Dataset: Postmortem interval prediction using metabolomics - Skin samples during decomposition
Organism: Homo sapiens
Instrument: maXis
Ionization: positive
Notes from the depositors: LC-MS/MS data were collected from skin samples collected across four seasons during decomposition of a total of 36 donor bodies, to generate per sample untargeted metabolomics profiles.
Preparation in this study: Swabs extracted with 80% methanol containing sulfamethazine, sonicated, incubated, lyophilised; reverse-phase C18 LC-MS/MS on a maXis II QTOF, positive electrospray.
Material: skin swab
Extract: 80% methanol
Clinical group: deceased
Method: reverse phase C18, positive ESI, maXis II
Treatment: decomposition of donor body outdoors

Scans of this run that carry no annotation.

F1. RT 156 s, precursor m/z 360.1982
- Dominant (> 60 %): 360.199
- Major (25–60 %): 163.079,174.077
- Minor (5–25 %): 126.084,128.069,132.019,156.058,157.062,163.039,164.106,176.077,185.072,189.073,189.112,193.084,194.135,207.081,219.139,237.079,294.067,297.054,297.098,311.113,314.193,325.182,342.215,358.214
- Trace (≤ 5 %): 133.079,265.107,275.173,299.166,301.238,302.206,307.191,342.148,358.249

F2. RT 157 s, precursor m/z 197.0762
- Dominant (> 60 %): 197.078
- Minor (5–25 %): 127.029,152.109,163.077,181.134

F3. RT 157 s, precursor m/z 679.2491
- Dominant (> 60 %): 365.132
- Major (25–60 %): 337.101,366.136
- Minor (5–25 %): 141.051,149.051,149.082,151.087,152.042,213.030,245.111,251.139,290.189,293.080,303.084,323.234,337.031,338.062,338.107,347.098,349.154,364.996,365.072,367.118,385.693,405.048,409.120,431.127,563.170,577.223
- Trace (≤ 5 %): 220.052,302.174,364.944,409.194,431.177,447.181,451.165

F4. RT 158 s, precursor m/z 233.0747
- Dominant (> 60 %): 233.073
- Minor (5–25 %): 99.081,112.107,114.080,125.101,173.170,174.116,212.049,217.140

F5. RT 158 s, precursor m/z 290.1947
- Dominant (> 60 %): 290.192
- Major (25–60 %): 174.073
- Minor (5–25 %): 101.085,128.070,167.072,175.079,177.081,198.144,216.091,216.157,228.162,230.185,240.159,272.170,274.170,288.104,288.166,288.185
- Trace (≤ 5 %): 87.025,101.056,103.081,117.070,176.135,189.206,195.095,205.087,212.172,212.201,217.151,230.118,242.148,242.176,254.169,271.125,273.211,288.047

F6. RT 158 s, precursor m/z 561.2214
- Dominant (> 60 %): 386.144,404.156
- Major (25–60 %): 195.017,204.096,231.053,249.061,387.136,403.178
- Minor (5–25 %): 107.076,181.044,213.043,218.071,220.186,222.092,225.144,233.050,256.045,283.055,303.092,306.082,307.144,315.179,315.200,320.175,333.192,343.168,360.194,385.154,387.076,388.111,389.122,389.140,396.728,404.094,405.137,559.177

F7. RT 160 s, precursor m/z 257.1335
- Dominant (> 60 %): 257.130
- Major (25–60 %): 149.082
- Minor (5–25 %): 107.082,157.121,158.108,163.068,194.123,198.176,198.190,199.079,200.040,213.194,240.134,240.183,242.088,255.100
- Trace (≤ 5 %): 197.012,239.166

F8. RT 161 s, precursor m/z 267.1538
- Dominant (> 60 %): 267.150
- Major (25–60 %): 249.112
- Minor (5–25 %): 129.069,171.079,187.033,222.118,231.098,235.017,250.078,250.112,251.119
- Trace (≤ 5 %): 131.066,160.077,161.099,161.125,166.051,169.074,187.075,191.108,199.070,221.111,231.033,234.076,236.080,237.089,248.165,251.989,259.120,265.309

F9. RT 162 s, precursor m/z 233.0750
- Dominant (> 60 %): 233.075
- Minor (5–25 %): 90.974,97.009,113.095,166.072,191.138,197.112,215.130

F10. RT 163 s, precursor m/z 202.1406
- Dominant (> 60 %): 184.132
- Major (25–60 %): 202.140
- Minor (5–25 %): 185.136

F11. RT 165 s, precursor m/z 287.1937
- Dominant (> 60 %): 287.198
- Major (25–60 %): 249.188,252.182
- Minor (5–25 %): 86.094,100.105,110.060,125.092,174.071,183.143,184.136,198.108,223.184,230.074,233.083,246.013,251.176,251.206,253.199,268.057,269.065,269.132,269.177,270.163,270.232,271.132,275.120,282.052,285.228,285.278
- Trace (≤ 5 %): 184.225,227.133,236.833

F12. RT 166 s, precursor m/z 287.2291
- Dominant (> 60 %): 99.044,140.091,181.135,184.136,241.163
- Major (25–60 %): 86.098,166.159,174.074,182.150,207.076,208.131,220.098,226.115,251.143,251.202,252.123,252.194,263.048,268.189,269.192,269.216,270.711

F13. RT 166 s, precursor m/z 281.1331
- Dominant (> 60 %): 281.132
- Minor (5–25 %): 85.098,91.058,97.064,110.116,121.103,130.041,139.039,143.083,148.043,150.019,157.122,163.077,165.142,169.132,178.014,181.154,183.106,220.060,225.113,229.118,234.151,244.113,245.136,247.193,262.186,263.066,263.232,265.144,265.195,276.156,279.172

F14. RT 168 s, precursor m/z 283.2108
- Dominant (> 60 %): 283.211
- Minor (5–25 %): 112.084
- Trace (≤ 5 %): 101.054,109.067,113.056,113.091,115.071,130.098,136.109,139.013,139.105,150.103,157.096,160.991,163.119,176.883,181.141,189.093,192.102,222.112,225.111,227.181,237.155,239.176,248.222,253.202,263.179,265.110,265.142,265.167,265.252,266.083,266.153,266.181,266.252,281.170

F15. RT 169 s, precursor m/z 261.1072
- Dominant (> 60 %): 109.051,179.107,197.112,208.100,226.107,235.048,242.136,259.159
- Major (25–60 %): 161.084,179.143,183.862,198.121,211.109,215.127,225.144,242.116,243.129,245.121

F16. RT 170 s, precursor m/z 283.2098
- Dominant (> 60 %): 283.207
- Minor (5–25 %): 111.119,112.068,112.087,123.042,167.063,181.046,191.097,191.185,196.164,211.130,225.109
- Trace (≤ 5 %): 125.057,129.071,139.117,155.091,197.139,213.180,214.117,221.028,223.074,225.085,225.173,225.227,243.186,247.123,247.200,251.129,255.119,263.149,265.164,266.139

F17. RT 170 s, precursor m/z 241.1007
- Dominant (> 60 %): 241.099
- Minor (5–25 %): 85.052,85.104,99.026,136.056,147.001,163.060,183.109,184.074,199.032,201.182,224.095
- Trace (≤ 5 %): 138.079,181.082,231.802

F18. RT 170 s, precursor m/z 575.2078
- Dominant (> 60 %): 575.206
- Major (25–60 %): 365.134
- Minor (5–25 %): 230.075,261.108,262.098,337.108,366.132
- Trace (≤ 5 %): 86.097,177.003,181.044,181.073,196.122,203.096,208.095,216.120,220.064,235.187,240.152,247.153,249.109,251.120,257.221,259.093,265.143,274.120,317.078,337.042,337.201,338.063,338.110,346.191,366.160,369.121,435.106,447.289,572.181

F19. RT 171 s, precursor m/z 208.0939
- Dominant (> 60 %): 208.094
- Minor (5–25 %): 105.069,148.071,190.084
- Trace (≤ 5 %): 95.086,105.046,106.908,123.053,130.065,130.947,149.078,150.076,161.133,167.099,173.055,177.049,184.091,189.071,190.056,190.110,191.063,191.088,191.109,191.183,198.028

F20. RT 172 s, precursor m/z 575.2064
- Dominant (> 60 %): 575.201
- Major (25–60 %): 337.102,365.138
- Minor (5–25 %): 129.093,129.989,141.088,181.035,194.146,215.172,215.204,243.123,246.137,258.166,260.154,261.121,262.166,263.093,265.038,268.134,285.217,290.164,296.107,302.122,314.192,321.141,333.127,338.077,343.113,366.138,367.117,381.112,415.165,554.129,554.309,572.327,573.376

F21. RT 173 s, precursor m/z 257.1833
- Dominant (> 60 %): 213.185,239.177
- Major (25–60 %): 98.090,142.106,170.158,223.080,257.180
- Minor (5–25 %): 82.065,84.082,117.076,124.073,141.094,149.081,155.106,163.079,170.116,170.134,180.073,184.086,184.122,185.094,196.055,201.148,203.036,213.147,214.183,222.186,232.089,237.210,239.140,239.205,240.175,240.207,242.068
- Trace (≤ 5 %): 213.108,221.103

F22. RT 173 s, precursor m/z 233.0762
- Dominant (> 60 %): 233.074
- Minor (5–25 %): 158.136,188.117,214.174,215.112,217.090,231.175
- Trace (≤ 5 %): 130.083

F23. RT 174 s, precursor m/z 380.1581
- Dominant (> 60 %): 215.080
- Minor (5–25 %): 147.060,171.089,187.079,216.087,217.089,380.157
- Trace (≤ 5 %): 123.081,127.083,159.087,167.089,169.075,191.096,199.123,214.988,217.038,226.141,232.099,296.197

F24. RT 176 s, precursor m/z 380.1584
- Dominant (> 60 %): 215.085
- Major (25–60 %): 194.086,215.138,301.123,302.226
- Minor (5–25 %): 121.056,137.061,148.060,186.156,195.077,215.028,215.048,217.117,237.112,240.093,243.188,248.083,248.118,249.060,265.094,266.182,267.122,268.150,273.207,276.203,280.091,306.081,309.159,310.243,317.053,328.198,330.166,363.177,365.185,378.212,378.236

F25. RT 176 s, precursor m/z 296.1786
- Dominant (> 60 %): 109.095,113.061,145.052,163.061,165.086,165.125,177.082,180.024,211.082,216.107,229.225,279.138,279.173,294.139
- Major (25–60 %): 96.052,115.026,133.014,133.043,163.019,213.168,226.147,238.121,239.212,248.168,251.105,252.058,255.234,278.153,291.107,294.301
- Minor (5–25 %): 150.150,269.137,278.205

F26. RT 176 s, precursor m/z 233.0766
- Dominant (> 60 %): 233.075
- Major (25–60 %): 175.091
- Minor (5–25 %): 169.073,214.144

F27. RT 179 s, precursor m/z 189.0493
- Dominant (> 60 %): 189.051
- Major (25–60 %): 95.085,97.058
- Minor (5–25 %): 112.092,121.068,142.116,143.066,155.093
- Trace (≤ 5 %): 185.774

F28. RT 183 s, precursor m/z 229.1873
- Dominant (> 60 %): 229.188
- Minor (5–25 %): 86.095,105.036,135.084,148.066,151.049,170.077,186.187,211.103
- Trace (≤ 5 %): 97.909,99.082,110.101,149.038,168.172,183.173,185.144,192.111,192.143,193.128,203.121,212.151,214.144

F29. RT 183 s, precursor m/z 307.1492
- Dominant (> 60 %): 307.148
- Minor (5–25 %): 83.051,94.074,151.122,173.120,173.135,201.136,207.123,225.149,246.159,259.127,264.078,271.250,274.161,288.189,288.268,290.148,291.222,305.143,305.213
- Trace (≤ 5 %): 106.077,169.085,181.121,199.065,201.091,221.124,231.083,232.121,272.195,288.208,289.165,289.272,290.185,290.201,291.168,305.103

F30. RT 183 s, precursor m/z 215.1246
- Dominant (> 60 %): 169.073,170.189,174.119,189.106,215.123
- Major (25–60 %): 86.085,114.093,165.118,197.115,198.103
- Minor (5–25 %): 192.138

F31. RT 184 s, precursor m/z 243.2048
- Dominant (> 60 %): 243.204
- Major (25–60 %): 144.098
- Minor (5–25 %): 88.021,95.079,159.108,161.097,225.192,226.184
- Trace (≤ 5 %): 84.084,88.041,93.064,97.047,100.108,111.043,123.075,123.094,124.102,129.100,143.078,143.104,144.062,145.099,159.080,197.167,198.178,205.062,208.163,213.158,225.113,226.161,227.115,227.175,229.152,235.104,237.058,241.165

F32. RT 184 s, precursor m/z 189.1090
- Dominant (> 60 %): 189.110
- Minor (5–25 %): 97.099,125.094,171.103
- Trace (≤ 5 %): 81.001,83.088,93.057,107.063,107.081,108.087,111.077,125.029,126.107,135.014,135.041,135.074,137.097,143.107,145.113,153.087,154.083,170.113,172.104,172.168

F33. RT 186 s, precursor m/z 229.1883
- Dominant (> 60 %): 229.190
- Minor (5–25 %): 97.085,111.075,122.095,125.100,126.084,129.094,149.052,181.099,186.184,189.092,198.019,206.175,209.048,211.101,211.174,212.167,212.205,215.213,224.101,227.062
- Trace (≤ 5 %): 99.077,159.062,189.116,195.095,215.027

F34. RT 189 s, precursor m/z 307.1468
- Dominant (> 60 %): 105.039,113.154,135.103,184.173,192.145,225.037,239.997,241.155,245.113,249.153,263.066,268.181,288.193,289.125,289.152,291.123,291.148,292.116,305.222
- Major (25–60 %): 123.074,163.079,185.117,203.128,220.126,234.121,237.162,237.923,240.035,262.181,269.176,289.195,290.160,305.091,305.179
- Minor (5–25 %): 290.113

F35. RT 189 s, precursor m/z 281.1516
- Dominant (> 60 %): 107.048,281.150
- Major (25–60 %): 187.111
- Minor (5–25 %): 105.062,121.022,123.052,123.076,133.064,134.063,145.035,145.067,147.072,157.082,161.062,161.098,165.085,170.159,173.093,174.106,175.116,177.012,177.172,179.093,186.138,187.060,188.123,189.869,195.144,198.138,213.115,219.023,246.071,262.183,265.060,265.242,273.081

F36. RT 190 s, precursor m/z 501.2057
- Dominant (> 60 %): 501.202
- Minor (5–25 %): 118.088,120.072,143.106,163.059,167.071,167.140,195.054,199.187,206.129,208.078,215.211,222.112,226.086,245.147,247.133,249.036,252.079,253.120,255.111,257.068,257.090,267.117,272.207,283.153,291.063,299.069,301.071,311.155,314.096,329.138,334.046,341.221,393.175,499.277,499.303

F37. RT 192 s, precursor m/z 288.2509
- Dominant (> 60 %): 288.253
- Minor (5–25 %): 85.101,95.077,97.026,97.100,103.105,133.072,138.128,155.106,159.091,165.116,190.182,209.056,229.158,235.198,243.099,271.079,285.163,286.231
- Trace (≤ 5 %): 99.040,107.070,128.104,134.099,142.083,166.101,184.155,215.122,223.093,224.149,229.192,233.152,269.196,271.183,272.186,273.145,286.202

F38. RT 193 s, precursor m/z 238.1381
- Dominant (> 60 %): 238.138
- Minor (5–25 %): 79.049,97.035,111.110,117.089,128.093,134.088,136.999,139.099,161.003,165.099,167.105,168.180,180.099,186.181,193.037,193.133,195.140,202.012,208.158,221.131,222.205

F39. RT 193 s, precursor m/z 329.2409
- Dominant (> 60 %): 144.100,149.061,270.204,329.240
- Major (25–60 %): 105.057,107.059,125.090,127.108,128.140,134.084,143.100,153.033,159.095,170.100,179.110,182.183,189.111,212.079,225.144,241.119,243.140,253.153,258.113,271.190,272.096,280.164,281.204,296.218,306.177,310.167,310.213,311.214,311.271,313.131,313.161,327.084

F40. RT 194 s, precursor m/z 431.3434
- Dominant (> 60 %): 311.219
- Major (25–60 %): 233.078,293.204,312.219,413.328
- Minor (5–25 %): 103.121,104.099,139.103,141.089,165.117,177.131,210.184,211.136,213.115,223.132,227.214,233.011,236.150,241.226,282.173,282.205,294.219,299.227,313.248,414.335,429.276
- Trace (≤ 5 %): 84.079,103.038,114.078,157.099,173.115,182.186,187.156,271.149,272.160,349.117
